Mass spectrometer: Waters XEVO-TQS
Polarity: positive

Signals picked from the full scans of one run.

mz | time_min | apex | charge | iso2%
473.858 | 2.58 | 7.8e6 | - | -
540.622 | 2.64 | 1.0e7 | - | -
628.571 | 2.64 | 1.0e7 | - | -
584.917 | 2.64 | 8.7e6 | - | -
584.021 | 2.69 | 9.3e6 | - | -
528.460 | 2.69 | 8.1e6 | - | -
139.945 | 2.74 | 1.3e7 | - | -
599.191 | 2.74 | 7.8e6 | - | -
540.814 | 2.74 | 7.7e6 | - | -
140.009 | 2.85 | 1.2e7 | - | -
140.137 | 2.90 | 1.3e7 | - | -
516.682 | 2.90 | 9.5e6 | - | -
583.957 | 3.01 | 8.4e6 | - | -
577.620 | 3.01 | 7.2e6 | - | -
554.960 | 3.01 | 7.0e6 | - | -
584.149 | 3.06 | 9.9e6 | - | -
540.750 | 3.06 | 8.7e6 | - | -
562.001 | 3.06 | 8.3e6 | - | -
528.588 | 3.06 | 7.3e6 | - | -
540.046 | 3.11 | 1.0e7 | - | -
180.727 | 3.16 | 8.3e6 | - | -
474.562 | 3.16 | 7.8e6 | - | -
628.187 | 3.16 | 7.2e6 | - | -
181.111 | 3.22 | 9.6e6 | - | -
797.935 | 3.22 | 9.0e6 | - | -
460.223 | 3.22 | 8.4e6 | - | -
752.426 | 3.22 | 7.4e6 | - | -
598.999 | 3.22 | 7.3e6 | - | -
754.666 | 3.22 | 6.7e6 | - | -
139.817 | 3.27 | 1.2e7 | - | -
181.047 | 3.27 | 9.9e6 | - | -
139.881 | 3.32 | 1.1e7 | - | -
180.919 | 3.32 | 9.9e6 | - | -
402.611 | 3.32 | 9.0e6 | - | -
180.791 | 3.32 | 8.7e6 | - | -
139.625 | 3.32 | 7.9e6 | - | -
445.693 | 3.32 | 7.6e6 | - | -
117.729 | 3.32 | 7.5e6 | - | -
180.983 | 3.38 | 1.1e7 | - | -
562.513 | 3.38 | 9.0e6 | - | -
140.201 | 3.43 | 1.0e7 | - | -
139.753 | 3.43 | 1.0e7 | - | -
540.814 | 3.43 | 9.8e6 | - | -
140.265 | 3.43 | 9.5e6 | - | -
584.981 | 3.43 | 7.6e6 | - | -
140.073 | 3.48 | 1.1e7 | - | -
139.689 | 3.48 | 1.1e7 | - | -
584.853 | 3.48 | 7.1e6 | - | -
474.114 | 3.53 | 9.8e6 | - | -
711.334 | 3.59 | 8.1e6 | - | -
606.168 | 3.59 | 7.8e6 | - | -
628.123 | 3.64 | 8.6e6 | - | -
583.765 | 3.64 | 8.2e6 | - | -
540.750 | 3.64 | 8.1e6 | - | -
334.820 | 3.69 | 8.3e6 | - | -
474.434 | 3.74 | 1.0e7 | - | -
540.686 | 3.74 | 9.4e6 | - | -
528.652 | 3.80 | 7.7e6 | - | -
628.571 | 3.85 | 8.8e6 | - | -
583.829 | 3.85 | 8.2e6 | - | -
709.477 | 3.85 | 8.2e6 | - | -
473.858 | 3.90 | 7.3e6 | - | -
539.982 | 3.96 | 8.4e6 | - | -
539.918 | 3.96 | 7.7e6 | - | -
539.726 | 3.96 | 7.1e6 | - | -
496.070 | 4.06 | 9.1e6 | - | -
606.616 | 4.06 | 7.3e6 | - | -
628.507 | 4.11 | 8.4e6 | - | -
562.578 | 4.11 | 7.4e6 | - | -
487.941 | 4.17 | 7.5e6 | - | -
753.642 | 4.17 | 7.1e6 | - | -
518.026 | 4.17 | 7.0e6 | - | -
584.149 | 4.22 | 1.0e7 | - | -
539.854 | 4.27 | 7.9e6 | - | -
584.853 | 4.27 | 7.1e6 | - | -
562.513 | 4.32 | 1.0e7 | - | -
325.921 | 4.32 | 7.1e6 | - | -
540.814 | 4.38 | 9.3e6 | - | -
528.460 | 4.38 | 7.7e6 | - | -
754.666 | 4.38 | 7.2e6 | - | -
516.554 | 4.38 | 7.1e6 | - | -
622.875 | 4.38 | 7.0e6 | - | -
606.424 | 4.43 | 9.0e6 | - | -
516.490 | 4.43 | 8.4e6 | - | -
628.187 | 4.54 | 8.9e6 | - | -
474.050 | 4.54 | 8.2e6 | - | -
606.168 | 4.54 | 8.2e6 | - | -
672.289 | 4.54 | 7.1e6 | - | -
496.326 | 4.59 | 1.0e7 | - | -
362.730 | 4.59 | 9.0e6 | - | -
606.552 | 4.59 | 8.2e6 | - | -
564.242 | 4.59 | 7.4e6 | - | -
445.757 | 4.64 | 1.3e7 | - | -
711.270 | 4.64 | 9.3e6 | - | -
583.957 | 4.64 | 8.6e6 | - | -
584.789 | 4.64 | 7.7e6 | - | -
496.006 | 4.69 | 6.9e6 | - | -
460.352 | 4.69 | 6.6e6 | - | -
517.898 | 4.69 | 6.5e6 | - | -
518.154 | 4.75 | 9.7e6 | - | -
